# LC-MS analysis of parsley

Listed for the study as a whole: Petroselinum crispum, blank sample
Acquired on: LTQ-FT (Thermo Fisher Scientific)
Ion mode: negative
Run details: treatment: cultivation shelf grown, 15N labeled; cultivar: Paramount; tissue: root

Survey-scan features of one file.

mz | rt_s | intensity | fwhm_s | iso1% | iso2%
661.271 | 2671 | 2.5e4 | 20 | - | -
473.039 | 2671 | 1.5e4 | 24 | 19 | -
593.281 | 2673 | 1.9e4 | 49 | 30 | -
581.164 | 2673 | 1.7e4 | 17 | 26 | -
514.120 | 2676 | 3.0e4 | 15 | 33 | -
705.224 | 2676 | 2.0e4 | 13 | 35 | -
417.177 | 2676 | 1.6e4 | 29 | 26 | -
613.214 | 2676 | 1.3e4 | 13 | 34 | -
621.182 | 2678 | 2.1e4 | 20 | 28 | -
585.182 | 2678 | 1.5e4 | 22 | 30 | -
509.130 | 2678 | 1.5e4 | 18 | 35 | -
961.226 | 2678 | 1.1e4 | 16 | 47 | -
487.182 | 2680 | 2.2e4 | 18 | 25 | -
441.198 | 2680 | 2.2e4 | 13 | - | -
821.287 | 2682 | 1.5e4 | 20 | 39 | -
1013.331 | 2685 | 1.7e4 | 16 | 66 | -
1059.337 | 2685 | 1.4e4 | 14 | 55 | -
741.188 | 2685 | 1.4e4 | 13 | 26 | -
565.156 | 2687 | 4.2e4 | 16 | 29 | -
611.162 | 2687 | 2.6e4 | 14 | 23 | -
431.098 | 2687 | 2.0e4 | 14 | 24 | -
593.209 | 2687 | 1.8e4 | 22 | - | -
589.087 | 2687 | 1.7e4 | 26 | - | -
605.186 | 2689 | 1.8e4 | 18 | 28 | -
1039.332 | 2689 | 1.4e4 | 11 | 44 | -
833.288 | 2689 | 1.3e4 | 18 | 49 | -
665.302 | 2689 | 1.2e4 | 11 | - | -
561.182 | 2691 | 4.5e4 | 15 | 24 | -
549.255 | 2691 | 3.5e4 | 15 | 26 | -
431.156 | 2691 | 3.5e4 | 17 | 19 | -
443.192 | 2691 | 1.4e4 | 17 | - | -
781.230 | 2691 | 1.4e4 | 15 | 49 | -
494.152 | 2691 | 1.2e4 | 17 | - | -
567.172 | 2691 | 1.1e4 | 13 | 29 | -
863.320 | 2694 | 4.3e4 | 13 | 37 | 13
553.229 | 2694 | 2.7e4 | 15 | 27 | -
841.281 | 2694 | 2.3e4 | 15 | 38 | -
471.151 | 2694 | 1.4e4 | 15 | 29 | -
843.257 | 2696 | 6.3e4 | 13 | 40 | 11
801.262 | 2696 | 3.0e4 | 32 | 43 | -
525.183 | 2696 | 2.0e4 | 17 | 29 | -
687.229 | 2698 | 5.0e4 | 17 | 30 | -
617.172 | 2698 | 3.9e4 | 17 | 31 | -
479.120 | 2698 | 3.8e4 | 17 | 26 | -
503.214 | 2698 | 1.7e4 | 13 | - | -
549.183 | 2698 | 1.2e4 | 15 | - | -
901.300 | 2700 | 3.2e4 | 13 | 50 | -
643.261 | 2700 | 2.0e4 | 15 | 42 | -
824.198 | 2700 | 1.5e4 | 19 | - | -
181.071 | 2700 | 1.5e4 | 42 | - | -
615.193 | 2702 | 2.1e4 | 19 | 32 | -
805.113 | 2702 | 1.6e4 | 15 | 38 | -
591.266 | 2702 | 1.4e4 | 28 | 36 | -
1411.389 | 2704 | 6.4e4 | 15 | 59 | 31
617.209 | 2704 | 4.3e4 | 21 | 34 | -
661.199 | 2704 | 2.8e4 | 19 | 33 | -
633.241 | 2704 | 1.7e4 | 17 | 26 | -
909.310 | 2704 | 1.5e4 | 11 | 65 | -
1365.385 | 2704 | 1.4e4 | 11 | 52 | -
627.230 | 2704 | 1.3e4 | 17 | 26 | -
1281.339 | 2704 | 1.2e4 | 15 | 49 | -
779.204 | 2704 | 1.2e4 | 15 | 40 | -
823.194 | 2706 | 4.1e4 | 19 | - | -
573.256 | 2706 | 1.6e4 | 13 | 27 | -
1221.377 | 2706 | 1.5e4 | 11 | 67 | -
1123.375 | 2706 | 1.4e4 | 11 | 73 | -
829.278 | 2706 | 1.3e4 | 17 | 36 | -
939.279 | 2708 | 4.8e4 | 15 | 52 | -
1099.369 | 2708 | 4.6e4 | 21 | 54 | 19
549.219 | 2708 | 2.9e4 | 32 | 40 | -
419.192 | 2708 | 2.1e4 | 19 | 20 | -
706.172 | 2708 | 1.7e4 | 21 | - | -
417.177 | 2708 | 1.4e4 | 21 | - | -
485.224 | 2708 | 1.3e4 | 11 | - | -
705.162 | 2708 | 1.2e4 | 26 | - | -
875.320 | 2710 | 1.2e4 | 11 | - | -
565.193 | 2713 | 1.6e4 | 26 | - | -
463.219 | 2713 | 1.6e4 | 13 | - | -
729.228 | 2713 | 1.5e4 | 15 | 25 | -
617.224 | 2715 | 2.0e4 | 17 | - | -
573.125 | 2715 | 1.8e4 | 15 | 28 | -
665.136 | 2715 | 1.6e4 | 13 | 40 | -
227.077 | 2715 | 1.2e4 | 24 | - | -
635.162 | 2715 | 1.2e4 | 17 | - | -
1033.285 | 2717 | 3.5e4 | 15 | 52 | 19
581.245 | 2717 | 1.2e4 | 11 | - | -
975.243 | 2719 | 3.4e4 | 22 | 46 | -
1269.340 | 2719 | 3.0e4 | 26 | - | -
1143.359 | 2721 | 6.5e4 | 11 | 66 | -
1139.291 | 2721 | 4.1e4 | 13 | 54 | -
995.305 | 2721 | 3.6e4 | 22 | 58 | -
981.327 | 2721 | 3.6e4 | 23 | - | -
937.300 | 2721 | 3.1e4 | 15 | - | -
368.505 | 2721 | 1.7e4 | 37 | - | -
708.065 | 2721 | 1.5e4 | 6 | - | -
1135.324 | 2723 | 5.1e4 | 13 | 110 | -
1148.813 | 2723 | 4.4e4 | 13 | - | -
610.137 | 2723 | 4.3e4 | 26 | - | -
614.166 | 2723 | 3.6e4 | 11 | - | -
690.930 | 2723 | 3.1e4 | 38 | - | -
552.746 | 2723 | 2.8e4 | 45 | - | -
1149.316 | 2723 | 2.7e4 | 17 | - | -
866.240 | 2723 | 2.6e4 | 11 | 89 | -
789.627 | 2723 | 2.6e4 | 11 | - | -
1199.316 | 2723 | 2.5e4 | 21 | - | -
614.147 | 2723 | 2.1e4 | 22 | - | -
563.545 | 2723 | 1.8e4 | 28 | - | -
625.214 | 2723 | 1.7e4 | 13 | - | -
516.728 | 2723 | 1.4e4 | 7 | - | -
609.171 | 2723 | 1.4e4 | 36 | - | -
869.722 | 2726 | 5.7e4 | 26 | - | -
612.154 | 2726 | 4.9e4 | 38 | - | -
520.720 | 2726 | 4.3e4 | 28 | - | -
853.249 | 2726 | 4.2e4 | 11 | 88 | -
841.132 | 2726 | 3.7e4 | 28 | - | -
520.468 | 2726 | 3.6e4 | 28 | - | -
847.080 | 2726 | 3.4e4 | 28 | - | -
1190.284 | 2726 | 3.4e4 | 26 | 92 | -
552.739 | 2726 | 3.4e4 | 13 | - | -
690.940 | 2726 | 3.3e4 | 18 | - | -
839.169 | 2726 | 3.3e4 | 31 | - | -
552.756 | 2726 | 3.2e4 | 38 | - | -
614.157 | 2726 | 3.2e4 | 26 | - | -
518.840 | 2726 | 3.2e4 | 28 | - | -
966.135 | 2726 | 3.2e4 | 26 | - | -
611.608 | 2726 | 2.4e4 | 26 | - | -
960.968 | 2726 | 1.8e4 | 21 | - | -
870.223 | 2726 | 1.8e4 | 24 | - | -
480.814 | 2726 | 1.6e4 | 33 | - | -
841.210 | 2726 | 1.4e4 | 33 | - | -
368.497 | 2726 | 1.4e4 | 31 | - | -
614.746 | 2728 | 6.7e4 | 31 | - | -
959.685 | 2728 | 6.6e4 | 31 | - | -
967.435 | 2728 | 5.5e4 | 31 | - | -
560.324 | 2728 | 5.0e4 | 31 | - | -
674.489 | 2728 | 3.9e4 | 26 | - | -
1198.816 | 2728 | 3.8e4 | 24 | - | -
481.136 | 2728 | 3.4e4 | 31 | - | -
667.151 | 2728 | 3.3e4 | 22 | - | -
615.799 | 2728 | 3.2e4 | 31 | - | -
1354.024 | 2728 | 3.2e4 | 31 | - | -
520.343 | 2728 | 3.2e4 | 31 | 57 | -
517.968 | 2728 | 2.9e4 | 28 | 83 | -
1348.942 | 2728 | 2.8e4 | 33 | - | -
1053.350 | 2728 | 2.5e4 | 36 | - | -
518.342 | 2728 | 2.3e4 | 28 | - | -
559.887 | 2728 | 2.1e4 | 28 | - | -
845.087 | 2728 | 2.1e4 | 26 | - | -
840.149 | 2728 | 2.1e4 | 28 | - | -
982.329 | 2728 | 2.1e4 | 15 | - | -
910.737 | 2728 | 2.0e4 | 31 | - | -
517.471 | 2728 | 1.6e4 | 33 | - | -
917.242 | 2728 | 1.6e4 | 28 | - | -
449.382 | 2728 | 1.6e4 | 21 | - | -
747.871 | 2728 | 1.5e4 | 13 | - | -
564.726 | 2728 | 1.3e4 | 31 | - | -
163.833 | 2728 | 1.2e4 | 13 | - | -
563.840 | 2730 | 5.7e4 | 31 | - | -
748.649 | 2730 | 5.3e4 | 28 | - | -
1315.676 | 2730 | 4.8e4 | 19 | 122 | -
675.757 | 2730 | 4.1e4 | 31 | - | -
690.964 | 2730 | 3.6e4 | 15 | - | -
1127.219 | 2730 | 3.5e4 | 24 | 43 | -
1257.332 | 2730 | 3.1e4 | 29 | 76 | -
671.966 | 2730 | 2.9e4 | 31 | - | -
518.716 | 2730 | 2.1e4 | 31 | - | -
516.851 | 2730 | 1.8e4 | 24 | - | -
517.223 | 2730 | 1.6e4 | 28 | - | -
482.212 | 2730 | 1.6e4 | 35 | - | -
422.799 | 2730 | 1.5e4 | 31 | - | -
958.406 | 2730 | 1.5e4 | 13 | - | -
518.217 | 2730 | 1.4e4 | 16 | - | -
563.251 | 2730 | 1.2e4 | 31 | - | -
750.212 | 2732 | 6.5e4 | 31 | - | -
1120.624 | 2732 | 6.0e4 | 28 | - | -
747.093 | 2732 | 5.6e4 | 31 | - | -
1124.128 | 2732 | 5.3e4 | 28 | - | -
1122.373 | 2732 | 4.9e4 | 28 | - | -
552.764 | 2732 | 4.0e4 | 22 | - | -
1316.679 | 2732 | 3.1e4 | 17 | - | -
751.781 | 2732 | 2.7e4 | 31 | - | -
345.483 | 2732 | 2.6e4 | 15 | - | -
692.182 | 2732 | 2.5e4 | 26 | - | -
563.124 | 2732 | 2.3e4 | 22 | - | -
1127.334 | 2732 | 2.2e4 | 24 | 76 | -
520.217 | 2732 | 2.1e4 | 31 | - | -
1127.722 | 2732 | 1.5e4 | 24 | 103 | -
127.330 | 2732 | 1.4e4 | 17 | - | -
562.223 | 2732 | 1.3e4 | 26 | - | -
690.951 | 2735 | 4.5e4 | 17 | - | -
563.128 | 2735 | 4.3e4 | 26 | 51 | -
845.189 | 2735 | 3.9e4 | 26 | 90 | -
480.493 | 2735 | 3.8e4 | 31 | - | -
483.076 | 2735 | 3.8e4 | 28 | - | -
482.104 | 2735 | 3.5e4 | 31 | - | -
1198.312 | 2735 | 3.3e4 | 26 | - | -
1409.299 | 2735 | 3.1e4 | 22 | - | -
653.135 | 2735 | 3.0e4 | 24 | - | -
502.519 | 2735 | 2.6e4 | 15 | - | -
750.996 | 2735 | 2.5e4 | 26 | - | -
368.515 | 2735 | 2.2e4 | 13 | - | -
1129.427 | 2735 | 2.0e4 | 31 | - | -
325.159 | 2735 | 1.8e4 | 13 | - | -
480.172 | 2735 | 1.8e4 | 28 | - | -
425.207 | 2735 | 1.7e4 | 15 | - | -
1410.769 | 2735 | 1.6e4 | 17 | - | -
612.650 | 2736 | 6.1e4 | 31 | - | -
698.166 | 2736 | 6.1e4 | 24 | 23 | -
673.225 | 2736 | 5.3e4 | 31 | - | -
1316.344 | 2736 | 4.9e4 | 19 | - | -
519.215 | 2736 | 4.7e4 | 31 | 57 | -
677.030 | 2736 | 4.4e4 | 31 | - | -
916.239 | 2736 | 3.8e4 | 26 | 110 | -
560.761 | 2736 | 3.8e4 | 31 | - | -
789.655 | 2736 | 3.7e4 | 15 | - | -
517.347 | 2736 | 3.2e4 | 28 | - | -
613.697 | 2736 | 2.5e4 | 26 | - | -
479.851 | 2736 | 2.4e4 | 31 | - | -
518.092 | 2736 | 2.4e4 | 28 | 74 | -
1145.778 | 2736 | 2.3e4 | 26 | - | -
1315.342 | 2736 | 2.2e4 | 19 | - | -
516.232 | 2736 | 2.2e4 | 26 | - | -
519.590 | 2736 | 2.2e4 | 31 | - | -
480.707 | 2736 | 2.2e4 | 28 | - | -
520.971 | 2736 | 2.1e4 | 28 | - | -
921.261 | 2736 | 1.9e4 | 20 | - | -
611.955 | 2736 | 1.8e4 | 31 | - | -
670.712 | 2736 | 1.8e4 | 34 | - | -
957.129 | 2736 | 1.7e4 | 31 | - | -
559.016 | 2736 | 1.7e4 | 24 | - | -
565.615 | 2736 | 1.6e4 | 24 | - | -
448.261 | 2736 | 1.5e4 | 31 | - | -
394.834 | 2736 | 1.5e4 | 17 | - | -
563.153 | 2736 | 1.4e4 | 36 | - | -
982.332 | 2736 | 1.4e4 | 20 | - | -
1174.223 | 2736 | 1.2e4 | 8 | - | -
845.241 | 2736 | 1.2e4 | 24 | 103 | -
1127.838 | 2736 | 1.2e4 | 24 | 145 | -
609.128 | 2738 | 6.9e4 | 31 | - | -
562.076 | 2738 | 3.9e4 | 31 | - | -
1192.312 | 2738 | 3.6e4 | 13 | 94 | -
610.569 | 2738 | 3.1e4 | 28 | - | -
1381.852 | 2738 | 3.1e4 | 38 | - | -
949.226 | 2738 | 3.0e4 | 20 | - | -
450.508 | 2738 | 2.6e4 | 26 | - | -
481.781 | 2738 | 2.4e4 | 31 | - | -
561.637 | 2738 | 2.2e4 | 31 | - | -
448.540 | 2738 | 2.0e4 | 28 | - | -
562.516 | 2738 | 1.9e4 | 28 | - | -
450.791 | 2738 | 1.8e4 | 35 | - | -
837.213 | 2738 | 1.8e4 | 28 | - | -
482.320 | 2738 | 1.7e4 | 15 | - | -
502.498 | 2738 | 1.6e4 | 41 | - | -
611.782 | 2738 | 1.4e4 | 28 | - | -
609.178 | 2738 | 1.2e4 | 24 | - | -
612.303 | 2738 | 1.2e4 | 22 | - | -
1127.655 | 2740 | 5.3e4 | 28 | - | -
1125.889 | 2740 | 4.4e4 | 28 | - | -
614.176 | 2740 | 4.2e4 | 17 | - | -
1343.898 | 2740 | 3.4e4 | 28 | - | -
1154.245 | 2740 | 3.0e4 | 11 | - | -
910.236 | 2740 | 3.0e4 | 29 | - | -
516.975 | 2740 | 2.9e4 | 31 | - | -
483.726 | 2740 | 2.6e4 | 29 | - | -
345.479 | 2740 | 2.6e4 | 24 | - | -
1131.302 | 2740 | 2.5e4 | 26 | - | -
1118.878 | 2740 | 2.3e4 | 17 | - | -
368.511 | 2740 | 2.1e4 | 20 | - | -
1105.495 | 2740 | 2.1e4 | 17 | - | -
502.510 | 2740 | 1.7e4 | 16 | - | -
863.201 | 2740 | 1.2e4 | 29 | - | -
1059.283 | 2743 | 3.9e4 | 14 | 126 | -
616.857 | 2743 | 1.2e4 | 12 | - | -
979.311 | 2745 | 6.8e4 | 20 | 47 | -
609.158 | 2745 | 4.0e4 | 38 | 31 | -
1135.327 | 2745 | 3.6e4 | 10 | 81 | -
609.163 | 2745 | 2.5e4 | 36 | 49 | -
610.130 | 2745 | 2.0e4 | 38 | - | -
121.831 | 2745 | 1.8e4 | 15 | - | -
1341.363 | 2745 | 1.7e4 | 16 | 166 | -
181.071 | 2745 | 1.6e4 | 68 | - | -
1154.751 | 2745 | 1.3e4 | 17 | - | -
625.214 | 2747 | 5.8e4 | 15 | 27 | -
427.125 | 2747 | 3.3e4 | 14 | - | -
853.250 | 2747 | 2.8e4 | 10 | 83 | -
1144.363 | 2747 | 1.6e4 | 15 | - | -
609.119 | 2747 | 1.5e4 | 38 | - | -
1007.341 | 2747 | 1.5e4 | 10 | - | -
789.635 | 2747 | 1.4e4 | 12 | - | -
383.135 | 2750 | 6.8e4 | 17 | 22 | -
429.140 | 2750 | 6.0e4 | 17 | 18 | -
489.198 | 2750 | 2.5e4 | 12 | - | -
855.258 | 2750 | 2.2e4 | 12 | - | -
1175.347 | 2750 | 1.7e4 | 10 | 65 | -
677.133 | 2750 | 1.5e4 | 26 | - | -
709.071 | 2750 | 1.2e4 | 21 | - | -
801.262 | 2753 | 1.5e4 | 23 | - | -
781.220 | 2753 | 1.4e4 | 14 | - | -
607.297 | 2755 | 4.0e4 | 12 | 30 | -
829.257 | 2755 | 2.2e4 | 14 | 54 | -
781.183 | 2755 | 1.6e4 | 16 | 40 | -
565.193 | 2757 | 1.3e4 | 16 | - | -
577.287 | 2757 | 1.3e4 | 20 | - | -
791.278 | 2757 | 1.2e4 | 11 | - | -
655.246 | 2757 | 1.1e4 | 16 | - | -
1142.298 | 2760 | 1.2e4 | 8 | 121 | -
413.145 | 2762 | 3.6e4 | 17 | 21 | -
860.220 | 2762 | 3.0e4 | 17 | 90 | -
459.151 | 2762 | 1.9e4 | 17 | - | -
614.182 | 2762 | 1.3e4 | 15 | - | -
457.135 | 2764 | 1.5e4 | 15 | - | -
593.209 | 2766 | 5.0e4 | 17 | 26 | -
1051.297 | 2766 | 2.9e4 | 13 | 46 | 26
1203.307 | 2768 | 6.6e4 | 17 | 60 | 20
1069.358 | 2768 | 2.2e4 | 15 | 55 | 24
614.168 | 2768 | 1.4e4 | 32 | - | -
1157.804 | 2768 | 1.1e4 | 13 | - | -
629.128 | 2770 | 3.6e4 | 19 | 36 | 31
657.141 | 2770 | 3.0e4 | 13 | 45 | -
1297.444 | 2770 | 1.6e4 | 13 | 98 | 41
1172.809 | 2770 | 1.4e4 | 13 | - | -
469.135 | 2770 | 1.4e4 | 23 | 29 | -
1317.353 | 2770 | 1.2e4 | 9 | 63 | -
723.190 | 2772 | 4.4e4 | 17 | 33 | 10
727.172 | 2772 | 3.2e4 | 15 | 38 | -
601.178 | 2772 | 3.0e4 | 19 | - | -
1223.289 | 2772 | 1.8e4 | 13 | 54 | 36
1281.390 | 2772 | 1.4e4 | 15 | 69 | -
885.236 | 2774 | 2.0e4 | 13 | - | -
619.167 | 2776 | 4.0e4 | 22 | 32 | -
727.224 | 2776 | 2.9e4 | 20 | 38 | -
695.219 | 2776 | 2.6e4 | 15 | 33 | -
929.309 | 2776 | 1.2e4 | 33 | - | -
593.281 | 2776 | 1.1e4 | 15 | - | -
1083.349 | 2779 | 2.5e4 | 13 | 53 | 16
497.224 | 2779 | 1.3e4 | 13 | - | -
507.209 | 2779 | 1.2e4 | 26 | - | -
489.198 | 2781 | 3.0e4 | 15 | 26 | -
561.159 | 2781 | 1.4e4 | 19 | - | -
571.167 | 2781 | 1.2e4 | 22 | - | -
605.188 | 2783 | 1.8e4 | 17 | - | -
485.167 | 2783 | 1.4e4 | 15 | - | -
875.289 | 2783 | 1.4e4 | 44 | - | -
665.136 | 2785 | 2.2e4 | 15 | 33 | -
743.324 | 2785 | 1.4e4 | 8 | - | -
657.219 | 2787 | 5.5e4 | 20 | 31 | -
811.194 | 2787 | 2.8e4 | 15 | 45 | -
181.072 | 2787 | 1.3e4 | 21 | - | -
325.039 | 2789 | 2.6e4 | 30 | 24 | -
505.229 | 2789 | 2.5e4 | 15 | - | -
979.316 | 2789 | 1.5e4 | 15 | 53 | -
817.270 | 2791 | 3.8e4 | 17 | 41 | 12
963.316 | 2791 | 1.9e4 | 13 | 47 | -
721.198 | 2791 | 1.6e4 | 17 | - | -
1251.382 | 2794 | 6.9e4 | 17 | 59 | 20
733.234 | 2794 | 3.2e4 | 17 | 45 | -
639.139 | 2794 | 1.9e4 | 21 | - | -
507.151 | 2794 | 1.2e4 | 17 | - | -
687.195 | 2794 | 1.2e4 | 15 | - | -
690.901 | 2794 | 1.2e4 | 17 | 69 | -
723.191 | 2796 | 6.1e4 | 17 | 36 | 12
919.198 | 2796 | 3.5e4 | 13 | 34 | 29
727.172 | 2796 | 3.4e4 | 17 | 39 | -
750.226 | 2796 | 3.4e4 | 21 | 27 | 21
657.142 | 2796 | 2.6e4 | 17 | 42 | -
1203.308 | 2796 | 2.5e4 | 21 | 67 | -
1295.370 | 2796 | 2.4e4 | 15 | 85 | -
821.252 | 2796 | 2.2e4 | 15 | 47 | -
1187.268 | 2796 | 2.1e4 | 9 | - | -
593.138 | 2796 | 2.0e4 | 17 | - | -
983.249 | 2796 | 1.7e4 | 19 | 73 | -
557.224 | 2796 | 1.3e4 | 15 | - | -
137.449 | 2796 | 1.2e4 | 15 | - | -
629.128 | 2798 | 3.4e4 | 21 | 32 | 35
614.146 | 2798 | 2.0e4 | 17 | - | -
690.913 | 2798 | 1.9e4 | 12 | - | -
1223.291 | 2798 | 1.6e4 | 13 | 84 | -
1317.352 | 2798 | 1.5e4 | 13 | 49 | 50
552.733 | 2798 | 1.4e4 | 15 | - | -
692.068 | 2798 | 1.3e4 | 19 | - | -
789.610 | 2798 | 1.3e4 | 16 | - | -
1073.374 | 2800 | 5.7e4 | 12 | 53 | 17
1167.453 | 2800 | 2.1e4 | 10 | 53 | -
973.228 | 2800 | 1.5e4 | 21 | 36 | -
181.071 | 2800 | 1.4e4 | 148 | - | -
981.233 | 2802 | 1.7e4 | 19 | 43 | -
589.178 | 2804 | 2.7e4 | 14 | 32 | -
387.072 | 2804 | 1.5e4 | 14 | 33 | -
589.120 | 2806 | 1.9e4 | 27 | - | -
447.094 | 2806 | 1.2e4 | 12 | - | -
779.217 | 2808 | 1.5e4 | 15 | 36 | -
491.214 | 2808 | 1.4e4 | 17 | - | -
389.088 | 2808 | 1.2e4 | 18 | - | -
379.067 | 2808 | 1.2e4 | 28 | - | -
463.255 | 2810 | 6.0e4 | 11 | 26 | -
593.282 | 2810 | 1.7e4 | 18 | 27 | -
883.303 | 2812 | 3.8e4 | 52 | 55 | -
511.055 | 2812 | 2.4e4 | 16 | - | -
563.198 | 2812 | 2.0e4 | 15 | 24 | -
489.198 | 2814 | 2.8e4 | 13 | 21 | -
